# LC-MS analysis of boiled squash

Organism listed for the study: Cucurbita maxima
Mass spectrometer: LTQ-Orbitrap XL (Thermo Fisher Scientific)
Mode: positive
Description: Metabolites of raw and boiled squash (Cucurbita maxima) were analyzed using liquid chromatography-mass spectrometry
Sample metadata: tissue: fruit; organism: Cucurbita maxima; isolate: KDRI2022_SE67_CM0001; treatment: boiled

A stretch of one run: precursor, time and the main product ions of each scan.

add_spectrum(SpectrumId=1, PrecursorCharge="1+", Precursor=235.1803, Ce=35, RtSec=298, peaks=[
    (86.091,100),
    (87.116,5),
    (217.171,2)
])

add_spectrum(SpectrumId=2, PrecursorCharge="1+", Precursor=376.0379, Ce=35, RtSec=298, peaks=[
    (307.973,100),
    (308.937,5)
])

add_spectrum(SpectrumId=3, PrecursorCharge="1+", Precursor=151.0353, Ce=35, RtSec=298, peaks=[
    (110.032,100),
    (110.977,6),
    (127.902,7)
])

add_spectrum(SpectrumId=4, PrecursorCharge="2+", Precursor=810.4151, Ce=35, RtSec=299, peaks=[
    (308.185,2),
    (439.259,2),
    (456.227,1),
    (538.354,2),
    (555.364,2),
    (626.173,2),
    (666.022,15),
    (671.620,2),
    (679.976,56),
    (681.363,1),
    (722.472,12),
    (727.324,2),
    (728.079,5),
    (736.487,100),
    (787.727,13),
    (788.463,7),
    (793.029,8),
    (793.956,2),
    (801.702,7),
    (994.421,7),
    (1065.409,11),
    (1066.473,4),
    (1136.454,2),
    (1164.445,22),
    (1165.576,7),
    (1221.467,10),
    (1222.399,5),
    (1358.585,2)
])

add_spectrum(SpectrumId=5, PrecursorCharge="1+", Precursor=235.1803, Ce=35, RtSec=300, peaks=[
    (86.088,100),
    (87.144,4),
    (217.156,3)
])

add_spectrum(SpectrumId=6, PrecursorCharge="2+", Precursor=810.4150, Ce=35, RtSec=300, peaks=[
    (308.213,2),
    (421.256,2),
    (439.243,2),
    (456.194,2),
    (666.076,12),
    (666.989,2),
    (671.417,2),
    (680.019,53),
    (680.948,7),
    (722.399,8),
    (723.057,7),
    (727.630,5),
    (728.535,2),
    (736.528,100),
    (737.434,14),
    (787.877,11),
    (788.562,7),
    (792.761,3),
    (793.670,6),
    (994.417,5),
    (995.384,2),
    (1065.437,10),
    (1066.433,4),
    (1164.448,21),
    (1165.485,11),
    (1166.510,3),
    (1221.480,8),
    (1222.504,6)
])

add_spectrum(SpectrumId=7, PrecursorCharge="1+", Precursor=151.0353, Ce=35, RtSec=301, peaks=[
    (110.053,100),
    (127.858,7)
])

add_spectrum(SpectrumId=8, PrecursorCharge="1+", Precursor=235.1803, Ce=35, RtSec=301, peaks=[
    (86.043,100),
    (87.068,6),
    (217.121,1)
])

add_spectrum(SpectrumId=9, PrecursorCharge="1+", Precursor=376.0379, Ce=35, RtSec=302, peaks=[
    (307.934,100),
    (308.917,5)
])

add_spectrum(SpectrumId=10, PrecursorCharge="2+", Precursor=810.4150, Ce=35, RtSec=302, peaks=[
    (308.227,5),
    (439.047,4),
    (538.275,4),
    (609.276,3),
    (666.026,23),
    (667.083,4),
    (679.367,4),
    (680.010,74),
    (680.957,17),
    (722.381,13),
    (723.033,10),
    (727.655,7),
    (728.488,3),
    (736.279,100),
    (737.139,90),
    (787.887,16),
    (788.629,16),
    (792.751,7),
    (793.672,12),
    (994.322,7),
    (995.381,3),
    (1065.444,12),
    (1066.399,6),
    (1164.551,31),
    (1165.498,16),
    (1166.462,6),
    (1221.470,16),
    (1222.556,7)
])

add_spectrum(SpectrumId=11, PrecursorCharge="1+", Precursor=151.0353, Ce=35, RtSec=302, peaks=[
    (109.932,100),
    (127.866,11)
])

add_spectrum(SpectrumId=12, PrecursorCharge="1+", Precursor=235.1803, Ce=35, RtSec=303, peaks=[
    (86.050,100),
    (87.034,6),
    (217.246,1)
])

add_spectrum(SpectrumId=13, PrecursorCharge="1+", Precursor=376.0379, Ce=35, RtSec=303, peaks=[
    (307.947,100),
    (308.999,7)
])

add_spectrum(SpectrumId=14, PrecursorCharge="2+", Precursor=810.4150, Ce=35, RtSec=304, peaks=[
    (308.149,3),
    (439.341,2),
    (456.173,2),
    (538.340,2),
    (666.074,13),
    (666.891,2),
    (671.692,2),
    (679.863,33),
    (680.557,28),
    (722.557,14),
    (723.432,3),
    (727.709,6),
    (736.512,100),
    (737.432,14),
    (787.884,12),
    (788.584,6),
    (793.106,6),
    (794.000,2),
    (994.426,4),
    (995.404,3),
    (1065.425,8),
    (1066.400,3),
    (1164.520,22),
    (1165.564,11),
    (1166.448,3),
    (1221.500,8),
    (1222.498,5),
    (1223.546,2)
])

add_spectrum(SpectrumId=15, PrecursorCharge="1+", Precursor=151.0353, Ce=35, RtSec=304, peaks=[
    (109.965,100),
    (127.365,1),
    (128.037,8)
])

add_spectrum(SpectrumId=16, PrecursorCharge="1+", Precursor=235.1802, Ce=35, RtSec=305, peaks=[
    (86.054,100),
    (87.072,5),
    (217.118,1)
])

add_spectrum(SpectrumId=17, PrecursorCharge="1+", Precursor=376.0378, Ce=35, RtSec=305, peaks=[
    (307.996,100),
    (308.996,5)
])

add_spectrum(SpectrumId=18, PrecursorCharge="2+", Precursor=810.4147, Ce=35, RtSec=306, peaks=[
    (308.126,4),
    (456.248,4),
    (538.274,2),
    (555.327,3),
    (666.109,19),
    (666.932,4),
    (680.058,77),
    (680.905,11),
    (722.624,20),
    (723.592,4),
    (727.670,7),
    (736.402,100),
    (737.018,74),
    (788.066,29),
    (789.038,5),
    (793.088,9),
    (793.958,4),
    (994.294,6),
    (995.443,5),
    (1065.440,12),
    (1066.469,6),
    (1164.504,25),
    (1165.461,15),
    (1166.465,5),
    (1221.424,12),
    (1222.480,9),
    (1223.572,2),
    (1358.703,3)
])

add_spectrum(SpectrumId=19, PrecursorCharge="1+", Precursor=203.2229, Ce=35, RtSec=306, peaks=[
    (72.034,12),
    (74.985,1),
    (112.103,60),
    (115.099,46),
    (129.091,30),
    (132.083,100),
    (139.128,2),
    (169.142,1),
    (184.990,1),
    (186.144,80)
])

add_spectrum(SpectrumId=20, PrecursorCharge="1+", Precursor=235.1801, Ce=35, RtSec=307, peaks=[
    (86.052,100),
    (87.128,6),
    (217.109,2)
])

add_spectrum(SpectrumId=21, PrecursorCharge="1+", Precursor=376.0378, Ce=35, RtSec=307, peaks=[
    (307.941,100),
    (308.956,6)
])

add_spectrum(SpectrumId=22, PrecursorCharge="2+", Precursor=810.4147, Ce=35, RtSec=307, peaks=[
    (308.192,6),
    (439.255,3),
    (456.300,3),
    (538.164,4),
    (626.323,4),
    (666.055,28),
    (680.011,99),
    (680.996,15),
    (722.610,24),
    (723.378,6),
    (728.055,7),
    (736.295,100),
    (736.984,98),
    (737.993,3),
    (788.069,24),
    (788.938,10),
    (792.910,7),
    (793.528,9),
    (994.338,7),
    (995.381,4),
    (1065.446,15),
    (1066.500,9),
    (1164.450,32),
    (1165.447,20),
    (1166.470,7),
    (1221.495,15),
    (1222.536,11),
    (1223.655,3)
])

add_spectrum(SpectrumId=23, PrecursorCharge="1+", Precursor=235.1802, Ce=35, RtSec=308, peaks=[
    (86.021,100),
    (87.091,4),
    (217.108,2)
])

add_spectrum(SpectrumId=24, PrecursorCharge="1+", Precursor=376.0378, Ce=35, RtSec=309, peaks=[
    (307.946,100),
    (308.925,6)
])

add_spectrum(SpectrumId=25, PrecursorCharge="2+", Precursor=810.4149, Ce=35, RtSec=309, peaks=[
    (308.174,2),
    (439.192,2),
    (456.272,2),
    (538.235,2),
    (555.301,1),
    (626.245,2),
    (665.988,12),
    (671.596,1),
    (679.972,50),
    (681.220,2),
    (722.542,14),
    (727.330,1),
    (728.008,3),
    (736.433,100),
    (788.020,15),
    (792.725,2),
    (793.433,6),
    (801.355,3),
    (802.159,4),
    (994.386,6),
    (1065.355,10),
    (1066.438,3),
    (1136.523,2),
    (1164.457,24),
    (1165.577,7),
    (1221.506,11),
    (1222.513,4),
    (1358.456,2)
])

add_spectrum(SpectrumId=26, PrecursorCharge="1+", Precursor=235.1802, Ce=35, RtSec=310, peaks=[
    (86.001,100),
    (87.137,5),
    (217.193,1)
])

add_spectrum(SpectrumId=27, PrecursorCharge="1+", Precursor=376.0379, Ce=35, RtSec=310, peaks=[
    (307.926,100),
    (308.909,5)
])

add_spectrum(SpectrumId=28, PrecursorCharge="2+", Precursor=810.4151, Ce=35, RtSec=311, peaks=[
    (308.139,2),
    (456.294,2),
    (538.274,2),
    (555.245,1),
    (609.255,1),
    (665.981,15),
    (671.023,1),
    (679.971,51),
    (681.268,2),
    (722.533,14),
    (727.662,4),
    (736.489,100),
    (787.793,13),
    (788.436,5),
    (793.119,9),
    (793.986,2),
    (801.742,5),
    (966.605,1),
    (994.406,6),
    (1037.486,1),
    (1065.378,9),
    (1066.467,3),
    (1136.521,1),
    (1164.466,22),
    (1165.496,7),
    (1221.504,11),
    (1222.491,3),
    (1358.512,2)
])

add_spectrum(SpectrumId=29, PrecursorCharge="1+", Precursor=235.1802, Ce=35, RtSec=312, peaks=[
    (86.038,100),
    (87.114,5)
])

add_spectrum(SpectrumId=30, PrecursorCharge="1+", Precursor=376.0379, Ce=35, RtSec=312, peaks=[
    (207.092,1),
    (307.951,100),
    (308.934,6)
])

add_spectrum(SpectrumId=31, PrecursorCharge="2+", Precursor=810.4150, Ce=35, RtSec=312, peaks=[
    (308.233,4),
    (538.320,3),
    (665.854,14),
    (666.516,10),
    (671.526,3),
    (680.050,80),
    (681.048,10),
    (722.446,13),
    (723.119,9),
    (727.214,4),
    (727.868,5),
    (728.580,3),
    (736.338,100),
    (737.033,72),
    (788.053,26),
    (788.991,4),
    (793.174,11),
    (794.049,6),
    (994.386,8),
    (995.438,4),
    (1065.460,13),
    (1066.449,7),
    (1164.428,31),
    (1165.504,17),
    (1166.513,5),
    (1221.514,15),
    (1222.528,10),
    (1223.571,3)
])

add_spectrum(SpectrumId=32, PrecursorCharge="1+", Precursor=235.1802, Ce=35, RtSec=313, peaks=[
    (86.037,100),
    (87.048,6)
])

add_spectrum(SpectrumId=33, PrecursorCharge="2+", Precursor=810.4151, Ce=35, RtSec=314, peaks=[
    (308.232,3),
    (421.344,1),
    (439.147,2),
    (456.189,2),
    (555.314,2),
    (626.258,1),
    (666.047,15),
    (679.782,37),
    (680.431,12),
    (722.595,14),
    (727.390,2),
    (728.057,4),
    (736.467,100),
    (780.283,2),
    (787.992,16),
    (793.137,10),
    (801.336,3),
    (802.001,3),
    (994.404,5),
    (995.359,1),
    (1065.452,9),
    (1066.499,2),
    (1136.400,2),
    (1164.492,21),
    (1165.484,6),
    (1221.507,10),
    (1222.573,4),
    (1358.586,2)
])

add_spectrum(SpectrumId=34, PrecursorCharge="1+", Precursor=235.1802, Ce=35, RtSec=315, peaks=[
    (86.008,100),
    (87.062,5)
])

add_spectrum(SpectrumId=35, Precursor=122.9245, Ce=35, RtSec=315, peaks=[
    (88.079,14),
    (94.902,100),
    (95.994,12),
    (104.044,50),
    (105.021,34),
    (106.019,38),
    (113.028,72)
])

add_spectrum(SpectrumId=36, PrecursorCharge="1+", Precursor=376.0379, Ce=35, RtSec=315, peaks=[
    (207.017,11),
    (209.096,1),
    (223.027,2),
    (290.218,7),
    (290.851,58),
    (291.883,4),
    (292.854,7),
    (307.945,100),
    (308.904,7)
])

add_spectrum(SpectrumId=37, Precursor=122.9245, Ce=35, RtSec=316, peaks=[
    (88.014,77),
    (94.926,98),
    (96.987,100),
    (104.076,44),
    (104.999,41)
])

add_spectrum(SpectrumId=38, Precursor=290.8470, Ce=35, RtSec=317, peaks=[
    (122.933,3),
    (206.838,100),
    (207.972,1)
])

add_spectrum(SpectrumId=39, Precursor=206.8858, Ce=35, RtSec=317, peaks=[
    (122.878,100)
])

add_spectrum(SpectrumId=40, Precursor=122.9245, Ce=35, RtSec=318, peaks=[
    (97.027,21),
    (106.209,33),
    (118.127,100)
])

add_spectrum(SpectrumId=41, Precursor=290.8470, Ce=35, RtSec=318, peaks=[
    (122.991,4),
    (206.836,100),
    (207.968,1)
])

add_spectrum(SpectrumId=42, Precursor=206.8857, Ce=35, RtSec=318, peaks=[
    (122.891,100)
])

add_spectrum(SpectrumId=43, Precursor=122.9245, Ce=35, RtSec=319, peaks=[
    (78.153,60),
    (102.469,100)
])

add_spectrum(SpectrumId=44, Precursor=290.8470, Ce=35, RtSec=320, peaks=[
    (122.919,4),
    (206.865,100),
    (207.994,1)
])

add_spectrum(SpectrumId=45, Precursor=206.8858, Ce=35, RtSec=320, peaks=[
    (122.916,100)
])

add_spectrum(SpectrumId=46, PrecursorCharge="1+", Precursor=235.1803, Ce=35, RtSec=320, peaks=[
    (86.057,100),
    (87.028,5)
])

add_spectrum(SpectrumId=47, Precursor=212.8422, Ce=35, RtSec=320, peaks=[
    (85.035,2),
    (120.091,2),
    (127.016,7),
    (142.107,46),
    (195.014,3),
    (195.972,100)
])

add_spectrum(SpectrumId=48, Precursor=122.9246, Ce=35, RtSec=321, peaks=[
    (83.942,58),
    (87.906,33),
    (95.152,38),
    (100.760,100),
    (105.209,43),
    (116.861,60)
])

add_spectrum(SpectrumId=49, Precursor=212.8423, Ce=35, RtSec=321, peaks=[
    (125.072,1),
    (126.932,12),
    (127.942,2),
    (142.107,12),
    (153.199,2),
    (166.815,3),
    (171.196,2),
    (192.988,1),
    (195.031,32),
    (196.136,100)
])

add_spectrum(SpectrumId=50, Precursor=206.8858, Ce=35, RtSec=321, peaks=[
    (122.925,100)
])

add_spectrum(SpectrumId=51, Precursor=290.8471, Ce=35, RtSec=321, peaks=[
    (123.006,4),
    (206.831,100)
])
